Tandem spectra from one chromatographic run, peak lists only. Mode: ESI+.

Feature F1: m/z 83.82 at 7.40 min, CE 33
54.95  0.01,
83.83  1.00

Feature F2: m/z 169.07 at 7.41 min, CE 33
121.91  0.06,
123.01  0.05,
140.20  0.14,
140.99  1.00,
149.83  0.11,
150.97  0.33,
152.00  0.10

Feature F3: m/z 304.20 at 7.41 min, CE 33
199.13  0.16,
286.31  0.17,
286.93  1.00

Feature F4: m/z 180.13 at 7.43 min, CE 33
132.10  0.12,
133.09  0.82,
134.02  1.00,
135.03  0.23,
151.23  0.05,
161.01  0.11,
161.96  0.18,
163.05  0.88

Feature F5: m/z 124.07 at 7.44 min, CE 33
67.89  0.05,
106.80  1.00,
123.95  0.65

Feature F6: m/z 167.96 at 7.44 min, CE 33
83.96  0.04,
121.03  0.68,
121.97  0.37,
123.07  0.08,
125.01  0.05,
131.11  0.06,
131.97  0.04,
139.01  0.21,
140.08  0.37,
149.01  0.49,
149.94  1.00,
151.08  0.71

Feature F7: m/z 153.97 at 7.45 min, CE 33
106.98  0.05,
124.98  0.06,
135.17  0.25,
135.92  1.00,
137.03  0.04,
153.95  0.04

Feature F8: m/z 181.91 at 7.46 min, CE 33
133.02  0.54,
134.06  1.00,
135.09  0.42,
136.04  0.06,
163.18  0.09,
163.98  0.22

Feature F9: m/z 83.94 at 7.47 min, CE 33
55.94  0.01,
83.83  1.00

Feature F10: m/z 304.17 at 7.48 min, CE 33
199.12  0.19,
286.17  0.18,
286.93  1.00

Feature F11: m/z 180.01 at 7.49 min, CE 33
123.06  0.04,
132.05  0.14,
133.00  0.60,
134.04  0.52,
135.02  0.16,
151.06  0.08,
152.13  0.06,
161.01  0.15,
162.21  0.33,
163.03  1.00

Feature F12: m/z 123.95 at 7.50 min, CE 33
67.91  0.07,
106.88  1.00,
123.88  0.62

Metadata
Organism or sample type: Nicotiana tabacum
Sample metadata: method: LC-MS positive ion mode, Thermo LTQ; strain: White Burley; material: leaf
Title: M-CMV infected Nicotiana tabacum
Accession: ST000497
